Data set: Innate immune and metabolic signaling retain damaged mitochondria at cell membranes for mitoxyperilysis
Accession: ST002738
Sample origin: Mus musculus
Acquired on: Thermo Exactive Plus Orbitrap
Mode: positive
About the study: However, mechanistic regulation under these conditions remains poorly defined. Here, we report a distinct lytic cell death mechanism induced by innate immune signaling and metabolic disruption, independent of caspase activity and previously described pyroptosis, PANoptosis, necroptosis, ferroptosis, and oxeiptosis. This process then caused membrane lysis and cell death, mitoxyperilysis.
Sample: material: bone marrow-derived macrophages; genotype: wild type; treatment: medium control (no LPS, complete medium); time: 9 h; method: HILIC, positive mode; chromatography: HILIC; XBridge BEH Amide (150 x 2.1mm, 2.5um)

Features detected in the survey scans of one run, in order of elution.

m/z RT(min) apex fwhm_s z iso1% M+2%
205.086 42.17 2.9e5 10 - - -
209.165 42.17 2.8e5 7 - - -
172.169 42.17 2.3e5 12 - - -
287.221 42.17 2.0e5 15 - - -
219.047 42.21 9.6e5 12 1 10 -
236.074 42.21 3.6e5 17 - - -
288.253 42.21 2.5e5 15 - - -
328.266 42.21 2.3e5 15 - - -
113.107 42.25 5.7e5 37 - - -
111.092 42.34 1.9e6 130 - - -
184.181 42.34 2.4e5 37 - - -
123.080 42.46 2.0e5 66 - - -
125.107 42.50 1.4e6 22 1 8 -
122.096 42.54 2.4e6 10 1 7 -
118.086 42.54 1.6e6 112 - - -
170.129 42.66 1.3e6 142 - - -
238.191 42.74 5.1e5 15 1 13 -
210.160 42.78 4.0e5 29 1 13 -
223.216 42.91 2.0e5 15 - - -
209.201 42.95 6.3e5 12 1 11 -
229.003 42.95 2.5e5 154 - - -
195.185 43.03 1.7e6 12 1 12 -
210.993 43.07 5.4e5 149 - - -
181.170 43.11 1.8e6 15 1 12 -
274.273 43.15 1.7e6 24 1 15 -
246.242 43.27 7.8e5 17 1 12 -
266.222 43.27 3.7e5 17 1 17 -
153.138 43.31 2.3e6 20 1 9 -
242.284 43.44 9.9e5 15 1 17 -
790.556 43.44 2.6e5 137 - - -
209.201 43.48 2.2e5 17 - - -
284.330 43.48 2.0e5 46 - - -
218.211 43.56 3.6e5 17 1 12 -
181.170 43.84 5.2e5 20 1 13 -
82.052 43.89 3.1e5 15 - - -
104.992 43.93 8.3e5 10 - - -
85.040 43.97 2.7e5 15 - - -
167.154 44.09 1.1e6 27 1 10 -
252.019 44.09 3.5e5 147 - - -
123.079 44.33 9.9e5 15 - - -
82.052 44.33 6.6e5 15 - - -
81.045 44.37 5.6e5 10 - - -
85.040 44.37 5.2e5 12 - - -
99.055 44.37 2.7e5 10 - - -
100.063 44.37 2.0e5 17 - - -
123.079 44.66 1.1e6 10 - - -
85.040 44.66 5.4e5 10 - - -
